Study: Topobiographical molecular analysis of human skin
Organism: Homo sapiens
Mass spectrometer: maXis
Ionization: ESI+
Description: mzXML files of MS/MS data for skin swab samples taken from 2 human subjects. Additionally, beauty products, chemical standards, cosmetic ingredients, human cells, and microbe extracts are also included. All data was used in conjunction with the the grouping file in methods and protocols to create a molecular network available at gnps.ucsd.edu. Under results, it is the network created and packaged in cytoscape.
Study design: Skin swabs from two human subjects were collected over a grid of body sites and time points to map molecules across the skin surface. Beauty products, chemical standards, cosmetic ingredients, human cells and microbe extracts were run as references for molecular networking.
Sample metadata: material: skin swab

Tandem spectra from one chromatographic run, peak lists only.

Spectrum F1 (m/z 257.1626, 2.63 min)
Ion m/z;Abundance
95.082;51
101.055;59
106.038;59
109.033;68
111.080;71
126.135;54
133.100;51
136.047;63
136.121;73
151.076;54
157.122;51
159.055;54
163.079;93
165.086;56
177.096;56
181.154;66
182.059;61
187.071;51
195.103;83
199.063;61
199.091;56
201.113;51
203.108;56
204.068;51
207.089;63
215.128;59
219.160;51
223.139;68
235.085;49
237.080;63
237.108;90
237.152;71
241.148;100
250.121;54
255.082;51
255.115;51

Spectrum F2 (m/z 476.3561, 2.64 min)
Ion m/z;Abundance
133.086;19
134.090;3
177.112;23
221.138;9
251.124;3
263.147;3
265.167;7
309.194;5
310.093;4
327.202;4
353.219;4
371.227;4
391.111;6
415.257;5
459.281;100
460.284;28
461.283;9

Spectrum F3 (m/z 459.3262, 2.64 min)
Ion m/z;Abundance
115.054;6
131.069;5
133.086;100
134.090;11
141.054;6
141.100;5
157.080;6
176.103;6
177.112;70
178.115;10
219.122;8
221.138;30
222.144;11
223.133;6
224.025;6
225.109;12
265.161;25
268.114;6
284.132;7
284.173;6
291.090;6
299.093;6
301.100;6
302.092;6
310.198;8
311.046;6
311.161;6
327.204;8
329.146;8
348.110;6
353.209;7
358.058;6
364.194;6
411.019;6
415.251;8
457.652;6

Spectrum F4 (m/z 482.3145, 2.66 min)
Ion m/z;Abundance
98.972;38
106.034;38
119.052;35
124.052;50
136.070;33
141.114;47
145.045;40
158.997;33
181.084;33
184.072;33
195.061;33
201.115;33
204.077;37
206.069;35
221.145;43
249.116;35
267.124;45
267.157;100
274.998;38
277.115;38
280.688;47
286.066;40
302.086;52
323.014;40
327.191;45
341.124;42
393.885;40
394.205;42
400.160;37
400.848;45
402.155;52
403.140;47
458.253;38
463.567;40
476.251;47
480.090;42

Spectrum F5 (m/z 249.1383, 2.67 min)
Ion m/z;Abundance
105.070;15
115.055;61
116.063;24
127.057;12
128.061;56
129.068;38
131.048;15
141.071;65
143.085;15
144.056;19
145.065;27
155.057;15
157.065;28
159.080;55
160.055;20
161.062;27
161.096;30
171.046;15
171.076;13
173.057;13
187.074;100
188.080;28
189.091;42
199.077;18
201.091;12
203.069;14
204.077;33
205.084;13
207.108;12
216.079;19
217.085;41
218.099;13
219.103;21
221.118;36
231.101;52
247.101;15

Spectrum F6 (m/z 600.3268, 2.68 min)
Ion m/z;Abundance
102.057;4
129.072;6
131.085;4
157.068;4
159.078;9
161.095;6
167.071;5
172.081;4
181.080;6
187.074;8
189.087;6
191.072;6
201.054;4
201.105;5
203.071;4
204.078;7
221.083;4
231.103;5
249.112;100
250.113;25
251.122;6
267.122;57
268.127;17
281.144;4
284.109;6
284.156;6
299.200;4
323.143;5
365.138;7
375.119;4
411.063;5
423.212;4
444.114;4
510.152;4
534.712;4
598.259;4

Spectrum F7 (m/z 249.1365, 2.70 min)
Ion m/z;Abundance
105.071;42
107.084;36
116.063;56
117.078;44
121.041;34
123.115;34
128.069;53
129.069;73
131.082;41
141.071;58
143.048;34
145.066;39
146.040;47
147.116;36
158.038;39
160.994;42
167.106;58
171.045;41
178.068;37
187.076;37
191.044;34
195.097;44
196.081;41
197.010;36
199.086;34
204.073;100
213.130;36
213.150;36
215.131;41
221.119;51
227.110;36
229.086;39
230.964;44
232.077;39
234.090;42
247.090;85

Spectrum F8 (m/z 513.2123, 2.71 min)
Ion m/z;Abundance
95.051;4
140.046;4
145.047;4
149.058;5
151.040;11
153.020;5
153.055;13
167.069;10
170.058;5
181.050;100
182.056;7
199.062;14
207.078;4
241.070;8
261.078;9
267.156;6
268.163;8
277.107;4
301.090;5
314.255;5
325.091;18
337.104;6
339.112;7
343.101;22
344.108;7
355.081;6
357.141;4
369.149;4
384.109;6
461.899;5
469.248;5
498.307;5
502.925;5
510.283;5
511.164;7
511.253;5

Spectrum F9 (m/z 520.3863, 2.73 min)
Ion m/z;Abundance
133.049;4
133.085;27
175.095;5
177.112;22
219.102;6
221.138;17
225.115;3
243.081;3
263.124;3
265.166;5
297.037;3
309.190;6
313.100;3
337.105;10
338.104;4
345.119;3
350.708;3
353.211;4
365.133;3
371.228;4
372.221;3
397.250;4
414.905;4
416.263;5
459.276;12
461.156;3
503.307;100
504.309;29
505.318;7
507.490;5

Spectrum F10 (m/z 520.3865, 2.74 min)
Ion m/z;Abundance
120.078;4
129.098;4
131.071;4
133.086;25
161.115;7
177.112;29
178.115;6
181.047;4
219.133;6
221.138;15
222.140;4
225.116;7
257.139;8
259.160;5
263.121;7
265.163;11
267.160;5
268.076;4
281.138;12
304.131;5
309.191;12
310.203;5
327.199;6
353.218;13
364.134;4
403.097;7
415.254;7
416.254;5
459.281;8
491.069;5
498.503;4
503.306;100
504.309;44
505.309;9
506.324;7
513.795;4

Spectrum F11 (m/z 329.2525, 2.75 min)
Ion m/z;Abundance
91.056;11
103.051;11
105.034;21
110.099;11
113.068;10
124.072;10
133.029;11
136.972;10
137.061;17
145.103;13
149.060;100
151.117;13
155.107;33
158.090;11
161.060;13
165.086;11
172.094;11
175.121;46
183.131;11
196.094;11
205.171;16
207.064;10
209.091;12
209.122;11
211.074;14
216.978;10
235.143;12
237.117;11
242.099;12
255.031;12
267.226;21
287.205;12
294.183;27
311.201;12
312.189;33
327.214;17

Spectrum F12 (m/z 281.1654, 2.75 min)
Ion m/z;Abundance
109.060;40
111.084;52
123.043;50
125.097;57
127.115;48
135.010;45
139.039;100
153.123;45
158.076;57
158.977;60
159.114;48
163.068;52
165.090;76
171.032;57
178.079;60
189.128;55
191.075;57
208.112;50
209.088;48
209.123;45
211.111;79
215.143;62
221.086;60
221.154;48
225.115;60
238.104;60
238.985;55
241.043;57
245.147;52
247.250;45
250.213;45
251.084;55
252.139;50
265.024;55
267.161;52
279.117;52

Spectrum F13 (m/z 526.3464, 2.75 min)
Ion m/z;Abundance
110.070;23
112.992;24
124.039;24
142.996;23
145.053;36
161.062;25
165.060;24
167.079;30
171.008;22
181.050;25
184.107;30
185.075;22
186.127;24
189.093;22
199.058;32
211.097;27
219.099;41
237.114;22
265.142;40
267.154;71
268.095;21
271.098;25
277.049;22
281.133;100
285.132;23
301.129;23
325.083;28
333.100;22
339.176;26
417.075;24
422.133;30
437.170;25
439.164;26
481.899;27
520.287;27
524.216;22

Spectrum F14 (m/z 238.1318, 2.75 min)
Ion m/z;Abundance
91.055;3
93.067;3
103.054;27
104.058;4
105.031;3
105.073;4
107.084;4
115.054;4
116.144;3
117.065;3
119.070;3
120.081;100
121.084;7
122.056;3
125.096;4
127.056;5
131.050;9
133.070;4
135.082;4
148.078;4
151.117;3
160.077;4
163.078;3
165.173;4
166.086;33
174.135;4
177.091;6
182.006;4
185.063;3
191.102;6
192.102;64
193.105;7
201.156;4
207.065;4
219.104;7
221.127;4

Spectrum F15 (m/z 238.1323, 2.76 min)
Ion m/z;Abundance
99.041;4
103.053;17
103.078;4
105.034;9
109.060;4
120.081;100
121.085;10
128.064;8
130.064;4
137.099;4
163.079;12
164.080;7
166.085;21
167.097;8
176.031;5
181.079;4
190.103;4
191.072;4
192.100;56
193.107;10
193.128;4
195.078;5
195.139;5
195.956;4
201.052;6
201.088;4
204.130;4
205.154;5
217.008;4
219.101;15
219.143;4
219.186;4
220.099;7
229.091;4
230.092;5
236.117;4

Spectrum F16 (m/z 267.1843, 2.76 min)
Ion m/z;Abundance
103.051;10
109.025;13
109.100;13
116.080;14
121.064;10
137.091;10
141.095;10
143.086;10
151.054;12
152.828;10
153.069;11
155.066;10
158.972;15
161.140;12
164.999;11
165.096;11
167.069;12
171.125;11
172.094;12
189.131;10
193.083;13
204.002;13
205.065;12
209.109;12
210.030;16
210.130;11
215.035;12
217.091;10
225.113;10
229.167;11
230.101;10
231.130;19
249.116;18
250.080;13
265.101;29
265.145;100

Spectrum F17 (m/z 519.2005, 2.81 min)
Ion m/z;Abundance
125.024;31
137.066;37
157.067;37
181.050;40
182.042;32
183.059;37
191.135;32
209.008;39
223.101;32
237.046;34
252.128;37
257.980;40
265.111;60
279.148;37
283.147;100
307.134;35
323.217;37
328.688;34
337.108;48
338.104;31
357.134;35
372.102;31
384.137;44
415.205;32
416.040;44
421.259;34
427.119;35
435.131;34
439.105;35
458.232;40
463.375;32
489.308;44
502.221;37
516.146;32
516.308;48

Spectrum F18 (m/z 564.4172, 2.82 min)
Ion m/z;Abundance
117.093;3
131.070;5
133.085;21
177.111;16
178.123;5
221.140;10
251.128;7
265.165;8
266.165;4
286.170;3
307.152;6
310.129;3
323.142;4
327.207;5
335.241;3
337.105;11
338.106;4
353.211;4
365.134;7
394.098;4
406.116;3
415.260;6
441.273;3
459.278;4
480.486;3
502.087;3
503.309;8
504.301;4
529.358;4
539.114;3
547.020;3
547.329;100
548.339;29
549.334;11
561.064;3

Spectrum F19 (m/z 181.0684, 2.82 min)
Ion m/z;Abundance
97.029;29
97.064;53
97.969;23
108.022;47
109.023;24
110.036;26
111.044;23
113.066;24
119.048;34
121.085;33
121.102;23
123.009;29
123.080;46
127.055;29
132.042;24
135.086;26
137.022;28
137.048;26
137.097;47
138.025;24
140.037;24
141.064;23
141.958;24
142.960;23
147.075;23
151.039;23
153.055;100
155.066;28
155.108;31
156.052;29
158.967;23
159.969;33
161.096;28
166.091;28
172.066;28
179.107;30

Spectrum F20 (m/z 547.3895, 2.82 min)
Ion m/z;Abundance
89.060;17
99.092;17
109.035;18
131.072;23
133.086;68
134.090;18
145.033;21
145.052;17
177.113;100
178.106;20
179.134;17
181.050;19
185.082;17
193.108;18
205.137;19
221.137;26
224.043;17
265.164;36
266.145;20
284.156;29
295.330;17
307.136;18
337.105;51
338.115;39
364.150;24
365.139;27
365.185;19
369.091;18
372.106;18
376.028;19
397.242;20
415.083;23
459.282;23
503.299;33
509.182;17
526.988;20

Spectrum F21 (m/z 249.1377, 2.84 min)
Ion m/z;Abundance
103.053;28
107.049;28
109.098;29
115.054;100
117.064;35
117.097;33
118.072;32
127.858;32
128.063;51
129.069;90
131.049;34
137.060;28
141.068;54
143.049;46
145.063;32
150.061;32
151.049;32
153.091;51
155.053;29
156.048;29
159.080;38
161.091;49
170.062;29
173.053;30
187.077;44
189.088;99
191.138;28
193.132;33
198.066;28
199.102;28
204.076;44
205.087;56
219.102;44
231.101;95
232.106;38
233.080;46

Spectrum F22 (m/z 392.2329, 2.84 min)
Ion m/z;Abundance
123.053;4
150.071;4
160.060;7
161.063;4
162.063;3
167.033;4
172.062;9
179.067;3
185.082;3
188.056;8
189.063;8
190.067;4
203.109;5
208.040;3
242.145;5
253.084;4
260.151;100
261.152;16
263.070;4
273.049;4
284.686;3
285.113;5
312.123;3
325.108;3
327.212;3
337.103;4
341.131;5
371.194;3
390.209;4

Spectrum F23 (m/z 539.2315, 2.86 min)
Ion m/z;Abundance
95.049;10
109.100;9
110.034;9
123.046;9
125.061;9
125.108;9
134.987;11
151.035;9
153.054;17
167.038;12
167.074;9
179.009;9
179.068;15
181.049;100
182.050;19
197.081;31
199.060;18
208.089;11
209.045;9
215.088;9
229.923;11
233.057;9
245.091;9
267.997;10
283.101;13
325.091;14
335.134;10
337.108;44
343.101;15
344.111;16
345.106;9
347.276;9
365.140;9
452.217;12
480.492;12
507.506;12

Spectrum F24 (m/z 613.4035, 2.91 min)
Ion m/z;Abundance
107.068;74
114.966;58
150.032;63
167.054;63
169.085;58
187.070;61
192.979;68
200.100;68
209.086;58
226.065;58
233.079;61
257.160;68
267.158;58
296.154;58
299.142;55
313.100;66
315.144;55
353.936;55
356.657;61
365.672;79
373.019;55
410.084;71
411.164;61
415.023;58
424.133;58
440.148;68
440.181;58
451.190;55
463.084;58
467.162;68
529.946;63
552.956;58
570.157;55
581.732;76
610.401;100
611.301;100

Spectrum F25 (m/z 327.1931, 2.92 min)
Ion m/z;Abundance
91.056;4
94.040;4
107.049;4
107.070;37
108.056;4
115.055;6
117.073;4
121.065;5
128.064;6
129.070;7
131.048;7
133.064;19
135.081;5
137.060;56
138.063;9
145.063;4
145.123;5
151.075;10
155.108;4
163.076;55
163.133;100
164.077;6
164.134;14
175.071;6
189.084;9
203.103;5
223.092;4
245.096;5
263.105;5
264.127;4
285.213;4
285.279;9
293.124;4
295.131;31
296.139;5
325.198;11

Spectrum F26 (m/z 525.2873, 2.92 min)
Ion m/z;Abundance
105.071;8
123.040;13
128.064;8
131.051;11
136.084;8
137.060;99
139.068;7
143.085;18
160.050;7
161.097;9
163.073;21
165.094;7
181.046;12
182.054;7
195.078;8
225.074;9
227.104;7
264.161;15
267.087;7
268.118;7
281.131;8
295.135;42
297.149;12
327.157;100
328.163;28
329.175;10
343.108;16
345.167;23
346.165;9
365.135;78
366.141;23
369.167;12
411.182;13
441.190;9
482.768;8
495.090;9

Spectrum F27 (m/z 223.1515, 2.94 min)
Ion m/z;Abundance
99.078;24
107.086;25
108.037;34
111.012;36
121.065;21
123.121;21
127.021;22
127.077;24
133.100;24
137.100;21
144.089;24
145.124;36
160.039;24
160.078;33
163.071;21
163.132;62
169.074;27
170.071;32
178.076;26
185.114;23
189.046;31
197.007;22
197.043;23
201.119;31
203.065;24
203.106;23
205.151;26
207.135;34
209.071;27
212.103;26
214.119;100
215.120;59
217.051;23
217.072;22
219.086;22
221.112;43

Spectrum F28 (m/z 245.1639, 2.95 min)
Ion m/z;Abundance
91.056;4
97.100;16
101.062;4
105.069;6
111.079;6
112.963;4
125.059;4
125.097;100
126.100;6
127.106;4
143.104;6
149.013;3
151.115;4
153.091;21
154.097;4
155.105;6
158.857;4
163.113;4
168.093;3
171.101;74
172.105;8
179.025;4
179.068;3
185.115;4
187.007;3
189.112;49
190.115;7
214.057;4
214.083;4
217.089;4
219.088;6
224.034;4
227.083;3
227.127;54
228.131;10
236.132;3

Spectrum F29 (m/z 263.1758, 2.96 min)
Ion m/z;Abundance
105.069;10
107.080;9
111.014;9
116.996;8
117.069;14
125.095;41
126.097;9
131.066;11
133.068;10
153.086;8
157.100;8
171.102;29
172.089;8
172.107;8
173.110;9
182.104;17
186.108;8
187.059;9
189.113;32
190.115;8
201.034;12
202.110;8
209.154;21
217.053;13
226.771;9
227.126;98
227.160;15
228.045;8
228.129;14
234.067;9
235.060;11
245.139;100
246.147;21
247.087;19
247.138;9
261.107;12

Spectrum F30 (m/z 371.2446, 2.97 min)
Ion m/z;Abundance
105.069;9
107.049;4
107.085;5
109.101;3
115.051;4
121.100;7
122.073;5
133.101;100
134.104;11
135.079;4
137.096;47
138.097;5
149.131;9
163.147;4
173.133;8
185.117;5
191.143;92
192.145;13
209.153;34
210.156;9
369.223;11
